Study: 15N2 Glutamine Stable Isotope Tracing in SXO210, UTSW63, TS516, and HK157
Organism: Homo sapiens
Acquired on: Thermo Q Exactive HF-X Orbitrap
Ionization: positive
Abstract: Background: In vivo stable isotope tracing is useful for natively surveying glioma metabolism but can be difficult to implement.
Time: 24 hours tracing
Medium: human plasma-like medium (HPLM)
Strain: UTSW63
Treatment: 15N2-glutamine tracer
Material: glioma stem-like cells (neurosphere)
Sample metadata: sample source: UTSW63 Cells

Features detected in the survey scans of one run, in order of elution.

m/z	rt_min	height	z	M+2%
453.870	14.27	3.4e4	-	-
438.883	14.27	3.4e4	-	-
356.068	14.27	3.2e4	-	-
722.742	14.27	3.0e4	-	-
194.102	14.27	2.4e4	-	-
373.944	14.27	2.2e4	-	-
89.055	14.27	1.9e4	-	-
187.037	14.29	1.5e5	1	-
203.060	14.29	1.1e5	-	-
143.039	14.29	1.0e5	-	-
448.115	14.29	7.7e4	-	-
311.133	14.29	4.7e4	-	-
352.971	14.29	4.4e4	-	-
676.798	14.29	3.4e4	-	-
281.037	14.29	3.2e4	-	-
276.195	14.29	3.2e4	-	-
151.096	14.29	2.8e4	-	-
510.837	14.29	2.7e4	-	-
263.026	14.29	2.6e4	-	-
555.813	14.29	2.6e4	-	-
184.062	14.29	2.4e4	-	-
223.063	14.31	2.0e5	-	-
190.071	14.31	4.4e4	-	-
263.081	14.31	2.9e4	-	-
313.941	14.31	2.4e4	-	-
379.899	14.31	1.9e4	-	-
244.932	14.33	3.6e4	-	-
108.044	14.33	3.6e4	-	-
120.065	14.33	2.9e4	-	-
318.933	14.33	2.9e4	-	-
115.094	14.33	2.8e4	-	-
159.112	14.33	2.8e4	-	-
160.096	14.33	2.2e4	-	-
393.907	14.33	2.2e4	-	-
371.100	14.35	2.6e5	1	-
136.061	14.35	1.6e5	-	-
355.068	14.35	1.1e5	-	-
146.081	14.35	6.6e4	-	-
316.954	14.35	4.3e4	-	-
398.849	14.35	3.5e4	-	-
81.044	14.35	3.5e4	-	-
274.943	14.35	3.3e4	-	-
198.984	14.35	2.1e4	-	-
455.813	14.35	2.1e4	-	-
395.943	14.35	2.0e4	-	-
275.977	14.37	1.9e5	-	-
438.839	14.37	1.0e5	-	-
119.081	14.37	6.5e4	-	-
113.071	14.37	5.0e4	-	-
149.044	14.37	4.4e4	-	-
268.132	14.37	3.9e4	-	-
281.050	14.37	3.6e4	-	-
97.065	14.37	3.6e4	-	-
266.865	14.37	3.6e4	-	-
572.785	14.37	2.3e4	-	-
138.135	14.37	2.3e4	-	-
411.917	14.37	2.2e4	-	-
533.837	14.37	2.1e4	-	-
690.733	14.37	2.0e4	-	-
240.010	14.39	2.7e5	-	-
464.141	14.39	2.4e5	-	-
81.070	14.39	2.2e5	-	-
257.967	14.39	1.2e5	-	-
258.021	14.39	1.1e5	-	-
111.055	14.39	1.0e5	-	-
213.097	14.39	9.7e4	-	-
307.017	14.39	5.5e4	-	-
418.891	14.39	4.1e4	-	-
142.035	14.39	3.8e4	-	-
116.107	14.39	3.2e4	-	-
169.133	14.39	2.3e4	-	-
82.026	14.39	2.1e4	-	-
144.023	14.41	1.9e5	-	-
315.969	14.41	9.3e4	-	-
248.034	14.41	8.6e4	-	-
405.198	14.41	6.1e4	-	-
469.852	14.41	5.5e4	-	-
72.044	14.41	4.7e4	-	-
77.071	14.41	4.6e4	-	-
145.008	14.41	3.6e4	-	-
171.132	14.41	3.2e4	-	-
166.051	14.41	3.2e4	-	-
381.078	14.41	2.1e4	-	-
155.106	14.41	2.1e4	-	-
172.975	14.41	1.8e4	-	-
402.178	14.43	2.0e5	-	-
72.081	14.43	1.0e5	-	-
346.981	14.43	6.6e4	-	-
690.793	14.43	4.8e4	-	-
337.941	14.43	3.5e4	-	-
542.813	14.43	3.3e4	-	-
118.065	14.43	3.0e4	-	-
186.040	14.43	2.8e4	-	-
185.058	14.43	2.3e4	-	-
224.062	14.43	2.3e4	-	-
276.977	14.43	2.1e4	-	-
194.102	14.43	2.1e4	-	-
357.065	14.43	2.0e4	-	-
369.121	14.45	1.5e5	-	-
222.984	14.45	4.5e4	-	-
197.016	14.45	4.4e4	-	-
89.107	14.45	4.0e4	-	-
124.024	14.45	3.8e4	-	-
294.917	14.45	3.7e4	-	-
386.152	14.45	3.7e4	-	-
93.021	14.45	3.2e4	-	-
466.140	14.45	3.0e4	-	-
206.066	14.45	2.9e4	-	-
186.082	14.45	2.6e4	-	-
160.045	14.45	2.4e4	-	-
222.999	14.45	2.1e4	-	-
171.137	14.45	2.0e4	-	-
203.052	14.47	2.0e5	-	-
257.037	14.47	1.3e5	-	-
224.797	14.47	6.3e4	-	-
219.026	14.47	5.3e4	-	-
652.840	14.47	4.8e4	-	-
75.056	14.47	4.3e4	-	-
207.158	14.47	4.1e4	-	-
438.883	14.47	3.1e4	-	-
215.027	14.47	2.9e4	-	-
93.070	14.47	2.5e4	-	-
195.087	14.47	2.3e4	-	-
449.113	14.47	2.2e4	-	-
102.013	14.47	2.1e4	-	-
241.091	14.47	2.0e4	-	-
368.894	14.49	8.5e4	-	-
77.618	14.49	2.2e4	-	-
98.071	14.55	1.2e5	-	-
149.044	14.68	7.7e4	-	-
250.050	14.72	4.4e4	-	-
73.046	14.72	3.7e4	-	-
144.023	14.74	2.9e4	-	-
447.114	14.76	7.3e4	-	-
149.044	14.78	2.0e5	1	-
198.096	14.78	3.7e4	-	-
130.049	14.78	3.0e4	-	-
208.031	14.78	2.3e4	-	-
85.039	14.78	1.8e4	-	-
119.081	14.80	2.0e5	-	-
73.047	14.80	7.2e4	-	-
297.081	14.80	5.7e4	-	-
95.085	14.80	5.4e4	-	-
163.017	14.80	5.2e4	-	-
204.044	14.80	4.3e4	-	-
153.127	14.80	3.0e4	-	-
223.063	14.82	2.4e5	-	-
207.032	14.82	2.3e5	-	-
328.160	14.82	2.3e5	-	-
203.052	14.82	2.1e5	-	-
296.101	14.82	1.9e5	-	-
139.111	14.82	1.8e5	1	-
429.087	14.82	1.7e5	1	22
212.094	14.82	1.7e5	-	-
74.060	14.82	1.3e5	-	-
281.050	14.82	1.2e5	-	-
237.115	14.82	8.4e4	-	-
209.011	14.82	8.3e4	-	-
312.132	14.82	6.9e4	-	-
219.026	14.82	6.8e4	-	-
164.091	14.82	6.8e4	-	-
226.042	14.82	6.4e4	-	-
188.091	14.82	6.0e4	-	-
464.141	14.82	5.8e4	-	-
388.126	14.82	5.6e4	1	-
121.101	14.82	4.3e4	-	-
227.039	14.82	4.1e4	-	-
147.065	14.82	3.3e4	-	-
282.049	14.82	2.9e4	-	-
143.106	14.82	2.8e4	-	-
224.795	14.82	2.6e4	-	-
205.028	14.82	2.4e4	-	-
315.109	14.82	2.3e4	-	-
341.017	14.82	2.1e4	-	-
120.023	14.82	2.0e4	-	-
73.047	14.83	5.3e4	-	-
74.060	14.83	3.5e4	-	-
329.159	14.83	3.1e4	-	-
145.007	14.83	2.7e4	-	-
83.049	14.83	2.5e4	-	-
375.093	14.83	2.4e4	-	-
224.080	14.83	2.1e4	-	-
239.102	14.83	1.9e4	-	-
132.076	14.94	6.4e4	-	-
99.080	14.96	2.3e4	-	-
73.047	15.00	3.5e4	-	-
314.116	15.00	2.0e4	-	-
224.794	15.06	4.7e4	-	-
371.086	15.06	2.4e4	-	-
370.970	15.08	2.3e4	-	-
184.073	15.08	2.2e4	-	-
85.065	15.10	2.2e4	-	-
371.235	15.10	2.1e4	-	-
73.047	15.12	1.8e5	-	-
83.060	15.12	1.4e5	-	-
123.079	15.12	1.3e5	-	-
85.039	15.12	6.3e4	-	-
82.052	15.12	2.8e4	-	-
115.111	15.12	2.1e4	-	-
221.077	15.13	5.4e4	-	-
